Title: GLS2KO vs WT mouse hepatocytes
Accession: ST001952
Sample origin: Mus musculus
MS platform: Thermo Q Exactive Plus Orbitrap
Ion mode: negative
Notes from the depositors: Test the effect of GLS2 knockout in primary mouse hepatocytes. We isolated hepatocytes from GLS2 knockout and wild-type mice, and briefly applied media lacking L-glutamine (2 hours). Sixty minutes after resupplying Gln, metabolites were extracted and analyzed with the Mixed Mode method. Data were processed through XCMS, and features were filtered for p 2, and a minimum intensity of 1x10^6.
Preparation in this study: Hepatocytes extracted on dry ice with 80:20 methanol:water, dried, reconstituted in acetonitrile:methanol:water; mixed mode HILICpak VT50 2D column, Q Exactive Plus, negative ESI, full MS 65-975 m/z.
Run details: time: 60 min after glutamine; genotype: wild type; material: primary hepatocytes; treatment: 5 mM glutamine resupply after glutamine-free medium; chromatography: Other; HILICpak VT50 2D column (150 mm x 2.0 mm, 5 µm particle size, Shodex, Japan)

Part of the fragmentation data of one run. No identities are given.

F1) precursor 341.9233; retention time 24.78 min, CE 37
{72.628, 37}
{126.905, 1000}

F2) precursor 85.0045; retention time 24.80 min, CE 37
{51.036, 167}
{60.508, 182}
{68.331, 173}
{71.380, 496}
{71.384, 344}
{85.005, 1000}

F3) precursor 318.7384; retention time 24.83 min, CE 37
{72.809, 67}
{126.905, 264}
{153.531, 41}
{160.429, 36}
{168.869, 37}
{318.739, 1000}

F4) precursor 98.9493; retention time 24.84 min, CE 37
{82.954, 46}
{98.949, 1000}

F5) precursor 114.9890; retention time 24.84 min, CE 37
{64.041, 87}
{86.994, 114}
{102.989, 1000}

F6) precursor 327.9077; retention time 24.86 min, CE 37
{126.905, 1000}

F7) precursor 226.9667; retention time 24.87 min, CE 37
{56.919, 47}
{84.034, 50}
{86.993, 71}
{102.989, 236}
{130.984, 920}
{158.979, 1000}

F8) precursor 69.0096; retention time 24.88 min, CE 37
{69.009, 1000}

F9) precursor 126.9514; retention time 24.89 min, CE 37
{126.905, 1000}

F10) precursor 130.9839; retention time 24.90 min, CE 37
{62.806, 725}
{71.845, 722}
{72.579, 1000}

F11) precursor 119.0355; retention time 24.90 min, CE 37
{72.439, 1000}
{72.993, 725}
{75.770, 514}
{79.218, 499}
{97.226, 486}

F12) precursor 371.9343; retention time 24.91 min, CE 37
{126.905, 1000}

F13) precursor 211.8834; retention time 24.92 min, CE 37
{61.988, 44}
{126.905, 1000}
{167.105, 35}
{211.883, 76}

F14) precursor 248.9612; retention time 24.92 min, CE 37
{98.949, 1000}
{126.905, 98}

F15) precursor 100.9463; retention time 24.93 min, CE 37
{84.951, 44}
{100.946, 1000}

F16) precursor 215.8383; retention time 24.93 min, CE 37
{57.457, 41}
{90.099, 42}
{95.535, 49}
{96.202, 41}
{126.905, 527}
{215.838, 1000}

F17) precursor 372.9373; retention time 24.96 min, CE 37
{71.533, 36}
{126.905, 1000}

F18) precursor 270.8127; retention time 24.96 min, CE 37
{126.905, 1000}

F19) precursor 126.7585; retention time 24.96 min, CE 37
{126.905, 1000}
{127.050, 5}

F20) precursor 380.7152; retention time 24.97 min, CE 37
{126.905, 1000}
{380.715, 99}

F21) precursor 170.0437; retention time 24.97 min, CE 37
{66.877, 57}
{75.639, 53}
{93.876, 62}
{102.056, 1000}
{102.754, 58}
{106.629, 58}
{114.345, 67}
{118.741, 64}

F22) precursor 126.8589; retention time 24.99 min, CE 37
{126.905, 1000}

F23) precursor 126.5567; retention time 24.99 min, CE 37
{126.905, 1000}

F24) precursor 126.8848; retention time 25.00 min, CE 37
{126.905, 1000}

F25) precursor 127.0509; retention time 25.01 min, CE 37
{126.905, 1000}

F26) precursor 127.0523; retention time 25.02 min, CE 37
{126.905, 1000}

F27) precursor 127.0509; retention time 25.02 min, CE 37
{126.905, 1000}

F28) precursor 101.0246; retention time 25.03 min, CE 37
{84.951, 1000}

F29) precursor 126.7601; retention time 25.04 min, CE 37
{126.905, 1000}
{127.049, 5}

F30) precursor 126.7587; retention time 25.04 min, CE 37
{126.905, 1000}
{127.050, 8}

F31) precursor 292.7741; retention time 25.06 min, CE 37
{67.812, 32}
{72.807, 36}
{126.905, 1000}
{292.774, 315}

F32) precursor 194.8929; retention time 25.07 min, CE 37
{71.082, 42}
{126.905, 1000}
{194.893, 47}

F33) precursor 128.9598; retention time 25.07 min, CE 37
{55.050, 890}
{55.477, 959}
{81.270, 899}
{94.758, 1000}

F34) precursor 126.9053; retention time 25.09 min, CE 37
{126.905, 1000}

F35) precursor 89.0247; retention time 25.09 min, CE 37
{69.047, 565}
{69.383, 419}
{89.025, 1000}

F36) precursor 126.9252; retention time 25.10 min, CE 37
{126.905, 1000}
{127.050, 10}

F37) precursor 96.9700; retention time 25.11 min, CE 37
{78.959, 1000}
{96.970, 115}

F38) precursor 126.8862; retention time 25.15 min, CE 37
{126.905, 1000}
{127.049, 8}

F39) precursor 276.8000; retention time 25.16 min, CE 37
{126.905, 1000}
{276.800, 781}

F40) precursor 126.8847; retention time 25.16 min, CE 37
{126.905, 1000}
{127.049, 8}

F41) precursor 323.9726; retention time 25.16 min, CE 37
{52.346, 34}
{55.504, 36}
{78.606, 38}
{85.163, 34}
{126.905, 1000}
{238.401, 41}
{251.951, 50}
{267.142, 38}

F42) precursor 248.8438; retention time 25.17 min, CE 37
{98.949, 1000}
{126.905, 109}
{248.844, 148}

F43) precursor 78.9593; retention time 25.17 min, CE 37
{51.111, 37}
{51.294, 33}
{56.931, 40}
{61.426, 34}
{61.817, 33}
{70.197, 39}
{78.959, 1000}

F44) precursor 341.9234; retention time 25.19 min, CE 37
{126.905, 1000}

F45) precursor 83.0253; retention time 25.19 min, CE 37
{54.529, 48}
{57.309, 58}
{60.135, 51}
{72.714, 98}
{83.025, 1000}

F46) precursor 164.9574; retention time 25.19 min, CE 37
{78.959, 503}
{81.937, 48}
{85.023, 62}
{96.970, 1000}
{120.955, 83}
{121.030, 75}

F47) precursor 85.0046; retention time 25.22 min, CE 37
{55.676, 159}
{64.094, 167}
{72.409, 318}
{73.834, 188}
{76.638, 177}
{85.005, 1000}

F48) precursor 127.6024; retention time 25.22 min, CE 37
{72.437, 1000}
{107.363, 531}

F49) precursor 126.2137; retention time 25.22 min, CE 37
{54.018, 696}
{126.217, 1000}

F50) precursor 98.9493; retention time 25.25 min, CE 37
{82.954, 48}
{98.949, 1000}

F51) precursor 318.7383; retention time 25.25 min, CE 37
{126.905, 254}
{147.014, 25}
{287.308, 26}
{318.738, 1000}

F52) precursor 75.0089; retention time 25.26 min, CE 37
{72.993, 67}
{75.009, 1000}

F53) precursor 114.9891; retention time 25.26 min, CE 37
{55.223, 88}
{59.752, 95}
{60.060, 86}
{102.989, 1000}

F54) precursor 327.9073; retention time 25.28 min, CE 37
{126.905, 1000}

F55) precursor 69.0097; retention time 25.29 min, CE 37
{63.030, 870}
{69.010, 1000}

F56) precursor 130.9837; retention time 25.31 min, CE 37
{50.075, 185}
{57.671, 165}
{70.334, 153}
{71.318, 1000}
{71.322, 215}
{97.388, 290}
{108.974, 201}

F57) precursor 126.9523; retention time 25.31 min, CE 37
{126.905, 1000}

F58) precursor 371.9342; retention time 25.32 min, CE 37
{126.905, 1000}

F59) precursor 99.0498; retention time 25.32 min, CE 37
{82.954, 1000}
{99.049, 146}

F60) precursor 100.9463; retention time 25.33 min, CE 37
{84.951, 47}
{100.946, 1000}

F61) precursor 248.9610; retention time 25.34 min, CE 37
{98.949, 1000}
{126.905, 107}

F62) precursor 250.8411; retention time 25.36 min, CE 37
{100.946, 1000}
{126.906, 116}
{250.841, 170}

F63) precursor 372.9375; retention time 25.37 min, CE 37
{126.905, 1000}

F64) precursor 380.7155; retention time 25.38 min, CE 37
{126.905, 1000}
{380.715, 82}

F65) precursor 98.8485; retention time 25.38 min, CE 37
{82.954, 1000}
{98.849, 344}

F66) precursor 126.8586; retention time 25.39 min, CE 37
{126.905, 1000}
{127.048, 8}

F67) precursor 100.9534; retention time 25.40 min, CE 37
{84.951, 1000}

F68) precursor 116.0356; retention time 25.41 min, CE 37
{73.839, 732}
{74.092, 1000}
{86.141, 728}
{102.460, 809}
{109.835, 852}

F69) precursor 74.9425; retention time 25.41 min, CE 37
{72.993, 1000}
{74.941, 78}

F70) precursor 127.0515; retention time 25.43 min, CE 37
{126.905, 1000}

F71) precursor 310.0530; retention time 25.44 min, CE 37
{52.907, 232}
{102.056, 562}
{126.905, 1000}
{174.078, 360}

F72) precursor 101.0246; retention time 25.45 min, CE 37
{84.951, 1000}

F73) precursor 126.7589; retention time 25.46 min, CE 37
{126.905, 1000}
{127.049, 6}

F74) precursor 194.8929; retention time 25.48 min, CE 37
{126.905, 1000}
{194.893, 38}

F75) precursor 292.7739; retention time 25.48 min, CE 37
{126.905, 1000}
{292.774, 284}

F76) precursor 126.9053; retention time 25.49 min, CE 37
{126.905, 1000}

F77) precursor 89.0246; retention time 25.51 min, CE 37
{50.323, 244}
{52.717, 234}
{56.731, 221}
{64.388, 288}
{72.384, 344}
{84.298, 232}
{89.025, 1000}

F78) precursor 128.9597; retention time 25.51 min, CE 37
{50.953, 737}
{61.498, 709}
{74.840, 718}
{110.396, 695}
{117.349, 1000}
{119.551, 730}

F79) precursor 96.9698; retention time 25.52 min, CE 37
{71.907, 32}
{78.959, 1000}
{96.970, 102}

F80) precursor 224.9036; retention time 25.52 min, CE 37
{126.905, 1000}

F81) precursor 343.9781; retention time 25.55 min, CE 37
{51.051, 70}
{93.094, 63}
{95.043, 65}
{98.949, 1000}
{126.906, 98}
{181.990, 80}
{194.906, 69}

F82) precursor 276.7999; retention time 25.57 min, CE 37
{126.905, 1000}
{276.800, 720}

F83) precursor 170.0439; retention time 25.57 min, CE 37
{50.228, 67}
{63.803, 57}
{72.429, 70}
{80.555, 75}
{91.612, 71}
{95.687, 64}
{102.056, 1000}
{140.153, 58}

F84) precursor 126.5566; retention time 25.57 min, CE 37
{126.905, 1000}

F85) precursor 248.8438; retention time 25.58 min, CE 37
{98.949, 1000}
{112.986, 34}
{126.905, 121}
{248.844, 167}

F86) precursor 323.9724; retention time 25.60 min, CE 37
{63.010, 45}
{126.905, 1000}
{189.019, 45}
{251.953, 68}

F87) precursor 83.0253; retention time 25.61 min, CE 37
{50.373, 72}
{83.025, 1000}

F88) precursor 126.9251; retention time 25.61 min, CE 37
{126.905, 1000}
{127.050, 6}

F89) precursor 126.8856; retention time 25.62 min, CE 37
{126.905, 1000}
{127.051, 5}

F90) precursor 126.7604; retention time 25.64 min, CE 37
{126.905, 1000}
{127.049, 7}

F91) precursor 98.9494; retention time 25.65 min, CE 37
{82.954, 50}
{98.949, 1000}

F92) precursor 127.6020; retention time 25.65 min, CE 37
{52.028, 816}
{99.953, 901}
{113.960, 1000}

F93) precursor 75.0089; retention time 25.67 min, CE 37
{72.993, 77}
{75.009, 1000}

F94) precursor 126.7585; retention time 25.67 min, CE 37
{126.905, 1000}
{127.050, 6}

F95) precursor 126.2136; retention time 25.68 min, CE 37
{50.016, 1000}
{50.603, 807}
{51.681, 895}
{53.173, 892}
{60.939, 873}
{66.527, 817}
{72.670, 934}

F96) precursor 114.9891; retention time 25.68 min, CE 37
{66.467, 173}
{70.825, 171}
{76.355, 204}
{95.179, 173}
{97.510, 192}
{102.989, 1000}

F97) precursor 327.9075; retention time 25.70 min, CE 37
{126.905, 1000}

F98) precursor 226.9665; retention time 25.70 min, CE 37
{99.926, 95}
{102.989, 182}
{130.984, 1000}
{158.979, 832}
{162.021, 91}

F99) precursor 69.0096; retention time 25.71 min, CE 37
{54.712, 456}
{69.010, 1000}

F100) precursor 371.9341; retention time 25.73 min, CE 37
{126.905, 1000}
